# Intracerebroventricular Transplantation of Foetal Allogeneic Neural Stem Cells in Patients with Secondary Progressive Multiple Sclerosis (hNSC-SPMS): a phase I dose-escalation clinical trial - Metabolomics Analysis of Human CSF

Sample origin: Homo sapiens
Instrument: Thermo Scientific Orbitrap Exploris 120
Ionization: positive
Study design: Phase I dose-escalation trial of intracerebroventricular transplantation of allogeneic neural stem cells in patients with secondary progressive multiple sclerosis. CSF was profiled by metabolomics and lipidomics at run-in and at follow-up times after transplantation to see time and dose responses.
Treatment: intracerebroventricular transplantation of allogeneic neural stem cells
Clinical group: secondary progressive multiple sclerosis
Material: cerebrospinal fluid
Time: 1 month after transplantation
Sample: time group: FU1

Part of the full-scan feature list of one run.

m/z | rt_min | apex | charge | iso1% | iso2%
219.966 | 0.90 | 2.1e5 | - | - | -
145.513 | 0.90 | 2.1e5 | - | - | -
460.963 | 0.90 | 2.1e5 | - | - | -
204.019 | 0.90 | 2.1e5 | - | - | -
291.976 | 0.90 | 2.0e5 | - | - | -
205.029 | 0.90 | 1.9e5 | - | - | -
233.982 | 0.90 | 1.9e5 | - | - | -
165.007 | 0.90 | 1.9e5 | - | - | -
139.003 | 0.90 | 1.9e5 | - | - | -
241.155 | 0.90 | 1.8e5 | - | - | -
307.024 | 0.90 | 1.8e5 | - | - | -
393.983 | 0.90 | 1.7e5 | - | - | -
306.986 | 0.90 | 1.5e5 | - | - | -
269.970 | 0.90 | 1.5e5 | - | - | -
429.025 | 0.90 | 1.4e5 | - | - | -
144.494 | 0.90 | 1.4e5 | - | - | -
153.499 | 0.90 | 1.4e5 | - | - | -
290.978 | 0.90 | 1.4e5 | - | - | -
684.927 | 0.90 | 1.3e5 | - | - | -
291.988 | 0.90 | 1.3e5 | - | - | -
286.983 | 0.90 | 1.3e5 | - | - | -
297.971 | 0.90 | 1.2e5 | - | - | -
225.980 | 0.90 | 1.2e5 | - | - | -
328.983 | 0.90 | 1.1e5 | - | - | -
491.892 | 0.90 | 9.9e4 | - | - | -
137.524 | 0.90 | 9.2e4 | - | - | -
299.970 | 0.90 | 8.9e4 | - | - | -
243.986 | 0.90 | 8.6e4 | - | - | -
261.009 | 0.90 | 7.9e4 | - | - | -
174.034 | 0.90 | 7.7e4 | - | - | -
272.008 | 0.90 | 7.6e4 | - | - | -
256.030 | 0.90 | 7.5e4 | - | - | -
202.029 | 0.90 | 6.8e4 | - | - | -
305.967 | 0.90 | 6.4e4 | - | - | -
284.927 | 0.90 | 5.9e4 | - | - | -
166.007 | 0.90 | 5.7e4 | - | - | -
291.951 | 0.90 | 5.6e4 | - | - | -
183.969 | 0.90 | 5.2e4 | - | - | -
305.248 | 0.90 | 4.8e4 | - | - | -
96.045 | 0.91 | 3.3e5 | - | - | -
152.047 | 0.91 | 2.5e5 | - | - | -
136.076 | 0.91 | 2.4e5 | - | - | -
250.038 | 0.91 | 2.0e5 | - | - | -
113.035 | 0.91 | 1.9e5 | - | - | -
375.996 | 0.91 | 1.8e5 | - | - | -
178.099 | 0.91 | 1.3e5 | - | - | -
391.111 | 0.91 | 1.1e5 | - | - | -
240.987 | 0.91 | 1.0e5 | - | - | -
262.998 | 0.91 | 8.6e4 | - | - | -
201.956 | 0.91 | 8.6e4 | - | - | -
262.969 | 0.91 | 7.1e4 | - | - | -
492.900 | 0.91 | 6.9e4 | - | - | -
203.461 | 0.91 | 6.6e4 | - | - | -
109.515 | 0.91 | 5.2e4 | - | - | -
260.972 | 0.91 | 1.6e5 | - | - | -
229.975 | 0.91 | 1.5e5 | - | - | -
147.044 | 0.91 | 1.2e5 | - | - | -
123.044 | 0.91 | 8.9e4 | - | - | -
271.001 | 0.91 | 8.8e4 | - | - | -
86.060 | 0.91 | 7.2e4 | - | - | -
374.098 | 0.91 | 6.3e4 | - | - | -
171.113 | 0.91 | 6.3e4 | - | - | -
293.209 | 0.91 | 6.1e4 | - | - | -
160.971 | 0.91 | 5.4e4 | - | - | -
154.086 | 0.91 | 4.8e4 | - | - | -
86.506 | 0.91 | 4.7e4 | - | - | -
90.507 | 0.92 | 2.4e5 | - | - | -
133.515 | 0.92 | 2.0e5 | - | - | -
132.066 | 0.92 | 1.2e5 | - | - | -
87.044 | 0.92 | 1.1e5 | - | - | -
162.076 | 0.92 | 1.0e5 | - | - | -
298.082 | 0.92 | 7.1e4 | - | - | -
201.149 | 0.92 | 5.1e4 | - | - | -
121.065 | 0.92 | 3.6e5 | - | - | -
261.058 | 0.92 | 1.5e5 | - | - | -
203.053 | 0.92 | 8.2e4 | - | - | -
353.266 | 0.92 | 7.7e4 | - | - | -
154.047 | 0.92 | 6.9e4 | - | - | -
205.064 | 0.93 | 2.0e5 | - | - | -
119.029 | 0.93 | 8.9e4 | - | - | -
508.189 | 0.93 | 6.7e4 | - | - | -
305.098 | 0.94 | 1.2e5 | - | - | -
170.982 | 0.94 | 6.0e4 | - | - | -
142.966 | 0.94 | 5.8e4 | - | - | -
191.055 | 0.94 | 5.3e4 | - | - | -
373.098 | 0.94 | 2.9e5 | - | - | -
186.993 | 0.94 | 1.5e5 | - | - | -
108.518 | 0.94 | 9.4e4 | - | - | -
83.536 | 0.94 | 7.4e4 | - | - | -
214.004 | 0.94 | 5.3e4 | - | - | -
101.011 | 0.95 | 4.7e4 | - | - | -
480.157 | 0.96 | 1.0e5 | 1 | 36 | -
119.029 | 0.96 | 8.4e4 | - | - | -
98.016 | 0.96 | 6.9e4 | - | - | -
101.020 | 0.96 | 5.1e4 | - | - | -
126.972 | 0.96 | 1.1e5 | - | - | -
594.158 | 0.96 | 8.4e4 | - | - | -
327.253 | 0.97 | 7.4e4 | - | - | -
237.221 | 0.97 | 1.3e5 | - | - | -
299.079 | 0.97 | 5.5e4 | - | - | -
